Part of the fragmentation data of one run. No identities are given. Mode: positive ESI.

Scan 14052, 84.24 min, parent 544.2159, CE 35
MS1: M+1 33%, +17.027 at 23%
208.0112 (100), 241.2186 (89), 301.0967 (71), 526.3307 (42), 498.3380 (31), 508.7604 (30), 457.3855 (29), 525.4214 (28), 191.0302 (25), 269.0336 (19), 476.9240 (16), 527.2056 (15), 201.1268 (11), 449.4675 (10), 337.2849 (10), 514.1832 (10), 275.0585 (9), 247.1151 (7), 245.0923 (7), 202.9787 (7), 256.9437 (6), 483.9750 (6)

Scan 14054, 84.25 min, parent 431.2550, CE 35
263.2291 (100), 169.0038 (91), 245.2160 (53), 413.3507 (39), 385.2554 (23), 395.0718 (16), 357.1312 (15), 371.3211 (13), 390.1600 (11), 414.4206 (9), 399.3097 (7), 352.1582 (7), 409.1376 (7), 350.3287 (7), 322.8918 (6), 349.3380 (6), 315.1416 (6), 375.2706 (6), 187.0868 (6), 301.0794 (5), 347.3899 (5), 383.3971 (5)

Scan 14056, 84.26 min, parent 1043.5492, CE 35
1025.2834 (100), 954.3694 (68), 1005.7943 (51), 944.4799 (47), 631.2298 (29), 791.5828 (28), 913.4181 (28), 594.9329 (26), 927.0575 (26), 888.4266 (24), 576.7662 (24), 736.2463 (24), 1007.7456 (21), 929.7926 (20), 623.7577 (18), 894.0922 (18), 994.3059 (18), 727.2684 (17), 1006.5923 (17), 464.0894 (17), 993.6755 (16), 485.2590 (15)

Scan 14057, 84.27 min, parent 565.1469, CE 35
271.1596 (100), 433.2143 (50), 547.3454 (27), 546.4731 (22), 367.9193 (7), 507.3709 (6), 505.4737 (5), 438.2515 (5), 515.4658 (4), 531.2095 (4), 519.5231 (4), 529.3107 (4), 402.7839 (4), 403.4724 (4), 370.1649 (3), 504.3843 (3), 412.4277 (3), 371.3517 (3)

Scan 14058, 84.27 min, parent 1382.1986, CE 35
1321.4595 (100), 950.6494 (93), 1364.5244 (75), 1338.2416 (60), 533.1298 (52), 1337.2886 (43), 1044.4797 (31), 877.5504 (26), 785.1462 (24), 870.6556 (23), 1105.4370 (16)

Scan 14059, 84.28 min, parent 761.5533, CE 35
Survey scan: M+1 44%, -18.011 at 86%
743.4376 (100), 744.4318 (83), 409.3110 (51), 656.3680 (40), 517.6055 (34), 592.9296 (33), 681.7219 (30), 465.3243 (29), 505.4916 (25), 723.8964 (25), 745.3156 (23), 483.5070 (21), 487.3863 (20), 559.6336 (18), 565.4337 (18), 534.6203 (18), 717.5251 (17), 729.7038 (17), 580.7331 (17), 521.4677 (16), 603.8708 (16), 501.4966 (15)

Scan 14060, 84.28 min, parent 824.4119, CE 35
806.5319 (100), 805.6330 (52), 752.5648 (26), 581.4568 (18), 499.5057 (10), 695.2682 (10), 545.5458 (10), 677.6019 (9), 731.3812 (9), 676.9460 (9), 680.2795 (8), 582.5005 (7), 563.4954 (7), 751.3383 (7), 662.0925 (6), 765.1616 (6), 807.6786 (5), 767.5663 (5), 792.4956 (5), 795.5690 (5), 791.8312 (5), 777.6379 (5)

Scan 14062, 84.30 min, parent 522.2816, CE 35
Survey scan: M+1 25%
337.2941 (100), 504.3257 (10)

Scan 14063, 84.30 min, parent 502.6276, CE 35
484.3023 (100), 335.2858 (59), 485.2827 (44), 334.2738 (36), 470.9911 (16), 493.5915 (13), 320.3824 (8), 461.2685 (8), 356.1880 (8), 353.4159 (8), 428.4178 (7), 443.5334 (7), 292.2274 (7), 328.3415 (7), 153.1933 (6), 470.2770 (6), 390.1591 (6), 402.2548 (6), 363.3760 (6), 257.0725 (5), 456.3581 (5), 235.1773 (5)

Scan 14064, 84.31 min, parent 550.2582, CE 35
403.3157 (100), 421.1627 (8), 531.3822 (8), 532.3301 (8), 475.2053 (7)

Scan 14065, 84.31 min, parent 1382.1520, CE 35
1348.8223 (100), 640.4989 (96), 1382.1429 (67), 1249.7958 (52), 1323.9385 (35), 1362.4495 (35), 1354.7043 (24), 841.3751 (19), 1077.4945 (19)

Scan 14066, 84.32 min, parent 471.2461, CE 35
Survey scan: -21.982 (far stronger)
359.2992 (100), 453.3262 (60), 430.1998 (45), 337.3999 (36), 217.9034 (28), 134.9778 (22), 452.4099 (21), 227.0945 (18), 397.4000 (18), 439.2636 (18), 411.3680 (17), 415.5018 (15), 429.3657 (13), 414.8662 (12), 209.0651 (12), 267.0917 (11), 176.8380 (10), 331.3095 (10), 332.7229 (10), 355.2371 (9), 435.3524 (9), 388.3731 (9)

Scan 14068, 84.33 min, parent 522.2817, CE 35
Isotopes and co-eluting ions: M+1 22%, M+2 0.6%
337.3286 (100), 504.2897 (10)

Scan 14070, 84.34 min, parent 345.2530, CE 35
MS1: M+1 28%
286.3361 (100), 328.2495 (98), 162.0539 (82), 327.2392 (47), 206.0755 (44), 205.0645 (42), 189.1177 (32), 207.1065 (31), 148.0036 (24), 326.2825 (23), 188.0729 (23), 309.3181 (19), 174.0206 (19), 160.0793 (19), 300.3167 (17), 193.0630 (11), 232.1777 (11), 161.0472 (10), 176.0895 (9), 274.2189 (8), 317.3513 (8), 134.0385 (7)

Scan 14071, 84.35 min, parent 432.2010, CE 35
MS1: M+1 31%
314.2287 (100), 264.1054 (29), 414.2986 (20), 216.0985 (18), 244.1584 (15), 262.0775 (14), 280.2830 (14), 263.3054 (13), 238.0459 (13), 204.1799 (12), 152.9853 (10), 413.2469 (10), 169.0145 (9), 188.1135 (9), 245.2401 (8), 296.2714 (8), 162.1060 (8), 178.1474 (7), 415.2356 (7), 272.2894 (7), 254.2191 (6), 286.3025 (6)

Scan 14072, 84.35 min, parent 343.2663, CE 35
325.2569 (100), 245.1236 (36), 324.2615 (36), 177.1285 (18), 284.2306 (8), 259.1785 (7), 243.1867 (7), 149.0563 (7), 314.3909 (5), 227.1844 (5), 287.2516 (5), 307.2621 (5), 207.2161 (4), 326.2520 (4), 261.3152 (4), 205.0907 (4), 163.1457 (3), 109.0379 (3), 247.3120 (3), 189.1560 (3), 244.2095 (3)

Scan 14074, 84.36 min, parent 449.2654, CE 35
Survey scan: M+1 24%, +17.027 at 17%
337.3581 (100), 431.2362 (40), 295.1158 (11), 296.1724 (9), 187.0535 (8), 263.2892 (7), 169.0187 (6), 294.1089 (6), 391.1932 (3), 325.1513 (3)

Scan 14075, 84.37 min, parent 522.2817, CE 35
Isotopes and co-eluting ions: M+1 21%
337.3315 (100), 338.3279 (25), 504.2786 (17), 505.2521 (5)

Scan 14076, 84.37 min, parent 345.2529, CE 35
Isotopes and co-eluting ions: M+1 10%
328.2727 (100), 286.3243 (97), 162.0628 (86), 206.0613 (38), 205.0573 (37), 189.0631 (35), 207.1726 (33), 327.2768 (28), 188.0647 (25), 148.1031 (22), 300.3234 (19), 160.0179 (18), 174.0964 (17), 161.0847 (15), 309.3155 (13), 326.3549 (12), 193.1531 (11), 244.1942 (8), 232.2714 (8), 317.1778 (8), 176.0948 (7), 134.0408 (7)

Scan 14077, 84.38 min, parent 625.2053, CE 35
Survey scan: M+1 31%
607.3480 (100), 487.2111 (79), 504.0967 (71), 606.3516 (57), 486.2169 (31), 505.2297 (30), 384.1190 (27), 469.3823 (21), 565.4266 (20), 593.4878 (18), 581.4086 (16), 579.4797 (15), 385.2421 (14), 351.2184 (13), 561.4567 (13), 349.1068 (12), 344.8402 (12), 393.0862 (11), 419.1710 (11), 359.1024 (10), 560.2988 (10), 615.6927 (10)

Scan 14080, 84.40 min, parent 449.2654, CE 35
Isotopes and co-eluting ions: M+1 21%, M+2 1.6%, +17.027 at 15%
337.3467 (100), 431.1703 (42), 296.1464 (17), 430.2756 (12), 295.1398 (11), 294.3218 (8), 169.0322 (7), 187.0599 (7), 325.2467 (7), 263.2641 (6), 245.2815 (6), 348.2499 (6), 278.1136 (4), 307.1788 (3), 195.2052 (3), 153.1464 (3), 234.2096 (3)

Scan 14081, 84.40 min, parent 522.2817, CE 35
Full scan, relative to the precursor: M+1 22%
337.3483 (100), 338.3850 (28), 504.2838 (19), 505.3477 (6)

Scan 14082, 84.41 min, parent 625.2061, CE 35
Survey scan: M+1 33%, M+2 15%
607.2819 (100), 487.2277 (69), 504.2325 (53), 606.5057 (43), 349.1977 (36), 384.3594 (33), 486.5544 (25), 241.2658 (14), 565.4627 (14), 581.1155 (14), 505.2263 (12), 493.3504 (11), 579.4931 (11), 608.0399 (9), 596.9763 (8), 567.3260 (8), 383.2333 (8), 561.4417 (8), 593.5143 (7), 441.1345 (7), 321.3945 (7), 467.3057 (7)

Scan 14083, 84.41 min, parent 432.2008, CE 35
314.2335 (100), 264.1486 (32), 216.0668 (22), 244.0552 (21), 414.3568 (17), 280.1000 (15), 238.1179 (15), 162.0473 (14), 204.0888 (13), 263.2614 (12), 413.4603 (12), 153.1423 (12), 169.0596 (12), 262.1353 (11), 268.1142 (9), 202.1827 (8), 296.2805 (8), 245.2738 (8), 286.1105 (8), 372.3832 (6), 385.3531 (6), 178.0440 (6)

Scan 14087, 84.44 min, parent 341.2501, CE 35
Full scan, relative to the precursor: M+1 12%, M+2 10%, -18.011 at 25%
323.2705 (100), 247.1858 (8), 135.1072 (6), 121.0145 (5), 231.2779 (4), 149.0653 (4), 217.1212 (4), 245.2203 (3)

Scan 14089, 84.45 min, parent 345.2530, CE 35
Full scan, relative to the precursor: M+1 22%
286.2641 (100), 162.1182 (99), 328.2771 (90), 206.0514 (55), 205.0379 (48), 207.1242 (43), 189.0287 (39), 287.3290 (39), 329.3025 (36), 148.0793 (29), 187.9617 (27), 160.0237 (27), 161.0640 (22), 174.1362 (21), 163.0687 (21), 192.9878 (13), 232.2437 (11), 134.0523 (9), 310.3277 (9), 244.1895 (9), 176.0117 (9), 147.0154 (8)

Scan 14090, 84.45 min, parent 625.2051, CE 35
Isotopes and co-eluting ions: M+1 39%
487.0179 (100), 607.2589 (98), 608.2842 (68), 349.3139 (22), 488.1573 (21), 565.2177 (19), 505.3390 (17), 367.0448 (12), 385.1114 (11), 443.2783 (11), 469.3837 (11), 313.2139 (10), 373.4502 (10), 581.5216 (9), 593.3514 (9), 241.1673 (9), 582.5622 (9), 594.5687 (8), 495.4147 (8), 590.4902 (7), 589.4927 (7), 242.0856 (6)

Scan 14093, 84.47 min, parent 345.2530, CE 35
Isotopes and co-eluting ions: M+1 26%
162.0804 (100), 286.2539 (100), 328.3155 (89), 206.1255 (56), 205.0792 (44), 189.0251 (43), 207.1370 (39), 188.0163 (29), 287.3444 (28), 148.1191 (27), 174.0622 (24), 329.4075 (24), 159.9952 (19), 161.0205 (18), 163.0765 (17), 300.3173 (13), 232.1996 (11), 193.2299 (11), 176.0186 (10), 147.0223 (9), 133.9917 (9), 190.0500 (8)

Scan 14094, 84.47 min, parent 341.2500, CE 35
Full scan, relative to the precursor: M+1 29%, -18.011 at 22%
323.2289 (100), 120.9743 (6), 217.0565 (6), 135.0454 (5), 305.2091 (3), 245.0769 (3), 231.0998 (3)

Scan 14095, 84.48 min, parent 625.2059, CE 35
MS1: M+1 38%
487.1539 (100), 607.2357 (77), 608.1770 (34), 488.2792 (25), 349.1697 (18), 241.0293 (16), 505.0729 (13), 563.3751 (11), 589.2349 (9), 470.2314 (9), 564.5753 (7), 469.1046 (6), 565.4598 (6), 385.2271 (6), 561.1196 (6), 506.0250 (5), 582.3234 (5), 495.4438 (5), 567.3839 (5), 609.5918 (5), 551.4882 (5), 441.2271 (4)

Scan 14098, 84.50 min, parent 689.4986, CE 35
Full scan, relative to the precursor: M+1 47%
671.1844 (100), 657.2614 (39), 608.0873 (20), 499.3975 (20), 652.8072 (18), 671.8843 (17), 635.4984 (14), 662.5354 (14), 547.4922 (13), 631.3263 (13), 495.4153 (12), 379.8282 (12), 271.2258 (11), 422.3577 (11), 408.0511 (11), 350.3751 (10), 549.5909 (10), 617.7093 (10), 467.3814 (10), 207.0364 (9), 517.3150 (9), 673.4103 (9)

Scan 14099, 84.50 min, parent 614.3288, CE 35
595.4753 (100), 596.4864 (55), 272.0452 (50), 569.5622 (36), 553.5939 (33), 541.2591 (28), 579.3406 (27), 597.4901 (25), 409.3383 (24), 414.1242 (23), 585.6514 (20), 577.2630 (20), 565.2868 (19), 445.2134 (18), 368.8248 (18), 311.0536 (17), 373.2174 (17), 332.3525 (17), 555.5156 (17), 604.5440 (16), 323.2103 (16), 436.3952 (16)

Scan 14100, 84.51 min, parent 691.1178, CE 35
672.5123 (100), 673.5481 (91), 503.4431 (54), 346.3982 (52), 448.5073 (49), 630.6799 (42), 646.9205 (37), 628.0038 (31), 425.8885 (26), 568.8615 (26), 569.7064 (19), 480.3282 (18), 631.5318 (17), 507.5738 (17), 338.8451 (16), 609.0501 (16), 205.9978 (16), 603.3624 (16), 653.6413 (15), 606.1921 (14), 547.4734 (14), 543.1471 (13)

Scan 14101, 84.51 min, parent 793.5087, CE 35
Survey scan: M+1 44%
550.5020 (100), 775.3691 (71), 409.2989 (57), 663.5623 (44), 776.4026 (36), 405.3414 (32), 757.5218 (31), 722.7064 (30), 692.4773 (27), 610.4474 (27), 511.8943 (24), 476.4132 (23), 402.3463 (23), 694.2741 (22), 331.3905 (22), 592.0259 (22), 551.3745 (20), 349.2797 (18), 665.7123 (17), 467.3292 (15), 618.5895 (15), 733.4143 (15)

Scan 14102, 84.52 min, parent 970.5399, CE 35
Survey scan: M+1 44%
939.4260 (100), 953.0088 (89), 951.6401 (71), 924.0356 (64), 611.0042 (60), 670.4719 (56), 699.7737 (53), 591.2869 (50), 935.8640 (48), 349.4142 (45), 779.4899 (44), 925.1760 (43), 568.4991 (42), 729.2004 (34), 731.1120 (28), 626.2160 (28), 893.5521 (27), 619.5193 (27), 890.1495 (25), 841.5917 (24), 906.3683 (23), 717.2255 (21)

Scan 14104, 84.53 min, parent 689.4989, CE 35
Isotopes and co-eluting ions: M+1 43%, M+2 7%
671.5640 (100), 629.8085 (44), 653.6806 (40), 631.4523 (37), 606.4998 (34), 567.7134 (34), 473.2556 (33), 670.6771 (32), 653.0659 (32), 665.9552 (31), 359.4052 (30), 299.2170 (29), 645.3979 (27), 643.3851 (26), 628.6262 (25), 627.4871 (22), 493.0806 (21), 251.0816 (20), 453.2216 (19), 382.1610 (19), 269.1910 (19), 419.4839 (19)

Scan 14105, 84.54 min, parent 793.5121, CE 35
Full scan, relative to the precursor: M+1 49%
775.4980 (100), 550.3641 (37), 776.5456 (28), 681.6260 (23), 583.7344 (21), 733.7264 (21), 409.1812 (19), 549.5298 (18), 756.8159 (15), 607.5756 (15), 339.2998 (13), 658.4415 (13), 638.8833 (13), 622.5469 (13), 605.5585 (12), 547.3580 (12), 500.7899 (12), 663.3705 (12), 722.0870 (12), 373.7463 (12), 717.4550 (11), 526.5001 (11)

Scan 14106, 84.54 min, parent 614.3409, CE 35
595.4883 (100), 596.5578 (98), 541.5026 (38), 271.9952 (32), 581.3478 (22), 582.5786 (21), 382.2382 (20), 497.2675 (19), 570.5765 (19), 579.2907 (18), 539.2986 (18), 557.7664 (16), 569.4724 (16), 604.6867 (14), 425.3406 (14), 443.4882 (13), 550.4028 (13), 523.6104 (11), 419.2969 (11), 555.2687 (11), 468.5095 (11), 549.2881 (11)

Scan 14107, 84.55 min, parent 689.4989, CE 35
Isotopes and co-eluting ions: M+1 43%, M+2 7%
672.4482 (100), 448.3932 (84), 671.6986 (36), 673.0849 (26), 345.3657 (23), 644.4403 (22), 630.6400 (18), 509.4608 (17), 542.3200 (14), 508.0162 (13), 646.8181 (13), 645.7868 (12), 662.5211 (12), 521.4113 (11), 324.4046 (11), 391.9049 (11), 469.4416 (10), 381.1716 (10), 605.5921 (9), 564.4601 (9), 410.7062 (8), 331.2156 (8)

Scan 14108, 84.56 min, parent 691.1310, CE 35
672.4748 (100), 448.4728 (79), 673.6325 (75), 345.3713 (70), 346.2701 (60), 449.3970 (26), 531.3820 (25), 647.0894 (22), 427.9821 (21), 655.4456 (20), 647.7527 (19), 447.8556 (19), 589.3778 (17), 273.0224 (15), 607.8013 (14), 502.4558 (13), 457.5125 (12), 417.7560 (12), 351.2350 (11), 468.4285 (11), 570.4915 (11), 281.2805 (11)

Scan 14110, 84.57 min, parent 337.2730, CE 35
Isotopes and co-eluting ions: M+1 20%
263.3008 (100), 245.2044 (69), 121.1096 (50), 161.0988 (48), 147.0593 (44), 175.1589 (44), 123.0766 (43), 133.0250 (43), 163.1233 (41), 108.9784 (40), 149.1448 (38), 135.0217 (37), 319.3000 (37), 119.0435 (25), 189.2083 (22), 137.1152 (22), 105.0118 (21), 107.0392 (21), 151.1107 (15), 179.0481 (12), 165.1047 (12), 320.3326 (11)

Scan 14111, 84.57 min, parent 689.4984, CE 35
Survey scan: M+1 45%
448.4277 (100), 672.4528 (93), 635.5305 (36), 644.2431 (33), 659.5311 (22), 618.8907 (22), 404.3275 (17), 459.6588 (15), 552.0500 (15), 518.4860 (14), 619.8665 (14), 673.8051 (14), 413.3452 (14), 629.6588 (12), 615.1893 (12), 611.8315 (12), 522.4542 (11), 538.4386 (11), 493.3136 (11), 243.2371 (10), 480.7147 (10), 602.8124 (10)

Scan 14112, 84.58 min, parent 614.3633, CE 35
596.4985 (100), 595.5991 (87), 541.4150 (38), 522.7156 (32), 540.5341 (31), 597.7470 (25), 381.4001 (24), 481.2803 (19), 285.1983 (19), 470.8775 (19), 397.3674 (18), 568.3589 (17), 524.0036 (17), 586.7891 (17), 418.2582 (16), 404.2686 (16), 415.1615 (16), 531.3302 (15), 225.8770 (14), 578.9335 (14), 533.3948 (12), 436.5027 (12)

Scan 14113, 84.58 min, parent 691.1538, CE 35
448.3963 (100), 672.5001 (48), 346.3864 (48), 673.3282 (44), 345.3366 (31), 647.5432 (18), 617.1569 (17), 645.0880 (15), 518.6179 (14), 487.4236 (14), 519.3920 (12), 513.2320 (11), 543.3740 (11), 561.4130 (10), 534.6718 (10), 630.6758 (10), 671.8174 (10), 476.6807 (9), 668.5423 (9), 410.2303 (8), 656.2720 (8), 428.5182 (8)

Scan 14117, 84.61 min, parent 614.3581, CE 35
596.3925 (100), 595.4487 (87), 541.3229 (50), 597.2891 (47), 395.4396 (25), 419.3115 (25), 604.9910 (24), 584.5314 (21), 572.5178 (21), 569.6656 (21), 599.3925 (19), 309.2020 (19), 581.9554 (17), 516.4136 (17), 443.4606 (16), 407.4606 (16), 272.1768 (16), 325.2147 (15), 316.1932 (15), 356.1995 (15), 346.3734 (14), 438.2919 (14)

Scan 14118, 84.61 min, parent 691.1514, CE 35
448.3727 (100), 346.3652 (58), 672.4307 (53), 345.3945 (38), 673.5341 (25), 603.3192 (9), 449.2697 (9), 647.7087 (9), 630.3502 (7), 251.2175 (6), 498.1773 (6), 629.5278 (6), 654.3016 (6), 494.7396 (5), 581.1242 (5), 645.4088 (5), 631.5355 (5), 612.5000 (5), 528.4691 (5), 385.3434 (5), 463.4105 (5), 607.4105 (5)

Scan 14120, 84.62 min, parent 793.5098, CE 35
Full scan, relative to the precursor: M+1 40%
776.4548 (100), 552.2233 (34), 775.5495 (26), 736.5187 (23), 686.6052 (23), 625.4205 (21), 731.6223 (20), 409.2626 (20), 762.4399 (19), 466.4072 (19), 692.9444 (18), 737.3499 (18), 642.5132 (17), 514.1870 (17), 453.2012 (17), 644.3027 (17), 722.4556 (15), 586.9577 (15), 345.2906 (15), 498.3383 (14), 682.8925 (14), 744.9088 (14)

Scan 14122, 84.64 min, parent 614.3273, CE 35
596.3356 (100), 582.6269 (54), 595.2995 (42), 384.2206 (36), 552.4612 (35), 458.1592 (34), 556.2117 (34), 573.4858 (33), 578.5683 (32), 541.4366 (31), 272.1559 (30), 514.9832 (29), 597.1453 (28), 424.6961 (28), 382.3280 (27), 353.3808 (26), 517.1142 (26), 455.3391 (26), 581.3523 (25), 441.8062 (23), 360.7820 (22), 567.7034 (22)

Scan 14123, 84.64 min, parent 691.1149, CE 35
448.4304 (100), 346.3913 (52), 345.3024 (45), 672.4835 (26), 449.4494 (15), 673.4954 (14), 645.4783 (7), 628.3906 (7), 588.2704 (6), 557.3640 (6), 430.5294 (6), 505.3963 (6), 631.6039 (6), 606.5590 (6), 487.1877 (6), 646.1685 (5), 409.3140 (5), 548.3434 (5), 654.7412 (5), 644.2225 (5), 399.2896 (5), 431.2849 (4)

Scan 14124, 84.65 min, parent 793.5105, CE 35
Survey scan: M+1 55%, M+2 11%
776.6114 (100), 733.6926 (42), 439.0560 (42), 750.6528 (37), 775.9781 (29), 308.0795 (27), 665.0644 (27), 768.1312 (25), 762.4540 (24), 734.4334 (22), 558.7012 (21), 579.8561 (19), 320.3695 (19), 566.1147 (19), 564.2950 (18), 748.0001 (17), 457.3267 (16), 541.4653 (16), 706.7188 (16), 395.4807 (14), 761.7339 (14), 748.7065 (14)

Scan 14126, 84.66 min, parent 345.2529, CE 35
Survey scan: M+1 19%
329.2121 (100), 287.2596 (92), 162.0507 (63), 163.0838 (52), 206.0831 (44), 207.1047 (43), 189.0275 (32), 208.0763 (26), 190.0477 (22), 161.0236 (19), 205.1068 (19), 330.3456 (18), 148.0890 (17), 301.2248 (16), 188.0353 (16), 160.0516 (14), 174.1022 (12), 288.2788 (11), 175.0328 (11), 149.1045 (11), 233.2099 (7), 311.2628 (6)

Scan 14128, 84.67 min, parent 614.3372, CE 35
595.4146 (100), 596.4958 (83), 419.5112 (36), 541.5097 (35), 585.7390 (35), 352.3514 (33), 458.1375 (28), 583.7484 (28), 457.4406 (27), 442.3858 (26), 272.1659 (23), 567.6885 (23), 527.3817 (23), 425.4731 (21), 569.7397 (20), 542.4818 (19), 382.1034 (19), 597.7396 (18), 578.3465 (18), 363.0602 (18), 219.2741 (18), 581.2294 (18)

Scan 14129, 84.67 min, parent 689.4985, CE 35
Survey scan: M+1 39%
448.2588 (100), 449.4420 (54), 673.5837 (45), 647.5467 (24), 361.2551 (22), 676.0353 (21), 566.5436 (21), 252.1548 (20), 562.0837 (20), 629.2791 (19), 659.9597 (18), 633.5297 (15), 556.8403 (14), 672.5206 (14), 536.4764 (13), 649.1302 (13), 431.3533 (12), 545.3812 (12), 529.4483 (12), 403.8315 (11), 576.6417 (11), 546.1752 (11)

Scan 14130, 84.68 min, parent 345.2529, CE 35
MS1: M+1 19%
287.3125 (100), 329.3268 (97), 162.1072 (64), 163.0589 (57), 206.1432 (48), 207.0901 (47), 189.0746 (35), 208.1402 (25), 205.1810 (25), 190.0820 (24), 161.0868 (21), 148.0558 (19), 288.3038 (16), 188.0324 (16), 330.3969 (16), 174.1577 (14), 175.0624 (14), 301.2650 (13), 160.0602 (12), 149.1013 (10), 233.2343 (9), 194.1503 (8)

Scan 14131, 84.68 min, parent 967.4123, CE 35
840.3024 (100), 905.6823 (93), 949.5930 (74), 833.7115 (59), 948.2580 (52), 511.4865 (51), 660.0139 (47), 804.6857 (44), 819.7682 (42), 837.8480 (41), 697.3962 (39), 609.2953 (39), 542.4545 (39), 782.6727 (38), 902.3229 (35), 810.6490 (34), 623.5150 (34), 891.6340 (28), 627.0739 (28), 948.8608 (27), 816.1300 (27), 509.2686 (27)

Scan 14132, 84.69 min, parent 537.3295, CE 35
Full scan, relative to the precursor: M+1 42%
493.4066 (100), 408.2462 (78), 501.4332 (60), 519.4827 (42), 364.6661 (31), 520.2885 (20), 502.4252 (19), 325.2920 (15), 281.3204 (13), 491.1422 (11), 345.3383 (11), 185.1898 (8), 518.4462 (8), 257.2221 (8), 492.4238 (8), 406.7012 (7), 309.3044 (5), 232.2318 (5), 391.3314 (5), 213.0348 (5), 383.1941 (5), 475.5283 (4)

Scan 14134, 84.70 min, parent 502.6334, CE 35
484.2661 (100), 485.3929 (67), 459.2777 (57), 334.2025 (50), 335.2303 (34), 470.2143 (17), 466.8793 (16), 304.9973 (13), 442.2011 (12), 456.7026 (11), 269.0381 (8), 384.3257 (8), 443.3145 (8), 340.7046 (8), 449.0777 (7), 331.3868 (7), 446.1873 (7), 458.2811 (7), 241.1537 (7), 404.3473 (7), 245.2460 (6), 455.8004 (6)

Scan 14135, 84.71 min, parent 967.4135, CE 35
948.6401 (100), 949.4251 (96), 923.7955 (88), 912.3992 (87), 905.7087 (83), 920.5386 (77), 708.4998 (58), 779.7084 (54), 935.7272 (44), 710.5339 (44), 804.4108 (43), 931.0833 (42), 669.0942 (42), 922.1473 (41), 704.4882 (41), 616.1401 (40), 666.2604 (39), 854.3073 (31), 581.7812 (31), 609.7834 (30), 592.1128 (29), 846.6591 (29)

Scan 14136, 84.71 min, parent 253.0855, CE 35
150.9839 (100), 235.1027 (47), 225.1306 (23), 238.2137 (17), 216.9508 (15), 129.0497 (11), 211.1028 (10), 123.0107 (9), 207.0816 (8), 197.1458 (8), 209.0528 (7), 195.1298 (6), 212.0735 (5), 95.0747 (5), 169.2175 (5), 160.9990 (4), 109.0943 (4), 189.1376 (4), 167.1304 (4), 155.0497 (4), 152.1286 (4), 176.1382 (4)

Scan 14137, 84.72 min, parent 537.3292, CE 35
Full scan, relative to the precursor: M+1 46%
493.3537 (100), 408.2866 (83), 519.3996 (65), 501.4338 (57), 410.4750 (37), 281.2905 (15), 520.4698 (14), 502.3984 (14), 325.2630 (13), 185.2393 (10), 345.3408 (9), 257.1230 (9), 491.5046 (7), 475.3287 (7), 307.3520 (7), 309.1431 (6), 213.0181 (5), 319.2397 (4), 377.3871 (4), 477.2881 (4), 392.4197 (4), 349.4180 (4)

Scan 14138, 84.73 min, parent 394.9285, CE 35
377.2428 (100), 376.3414 (79), 349.3785 (21), 335.2251 (19), 348.2906 (14), 337.2441 (10), 351.2245 (10), 307.2850 (10), 366.3807 (10), 295.2391 (7), 336.3299 (7), 301.2961 (7), 319.1489 (7), 323.3101 (7), 352.3144 (7), 359.2386 (7), 345.9859 (6), 367.2168 (6), 195.1461 (6), 311.3093 (5), 281.0248 (5), 246.2887 (5)

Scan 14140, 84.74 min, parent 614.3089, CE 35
595.4394 (100), 596.5499 (35), 553.4868 (30), 418.3774 (23), 597.5807 (20), 423.2211 (19), 578.6091 (18), 355.1708 (17), 343.1663 (17), 574.4351 (17), 396.8787 (17), 483.4816 (16), 424.8246 (16), 547.5757 (15), 463.4442 (14), 585.3579 (14), 498.3212 (14), 467.5050 (13), 466.5101 (13), 551.4238 (13), 537.4599 (12), 567.4033 (12)

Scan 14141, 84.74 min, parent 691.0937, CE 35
448.4299 (100), 346.3456 (57), 345.3711 (50), 672.5375 (36), 673.3875 (28), 269.0554 (9), 658.6525 (8), 644.5690 (8), 628.7421 (8), 632.3231 (7), 251.9487 (7), 630.1474 (7), 557.2689 (6), 302.2905 (6), 519.6176 (6), 607.6978 (6), 449.4998 (5), 618.6634 (5), 399.3315 (5), 431.3604 (5), 546.6172 (5), 416.4638 (5)

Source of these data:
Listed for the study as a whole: Petroselinum crispum, blank sample
Mass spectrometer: LTQ-FT (Thermo Fisher Scientific)
This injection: treatment: cultivation shelf grown; organism: Petroselinum crispum; cultivar: Paramount; tissue: root
Dataset: LC-MS analysis of parsley
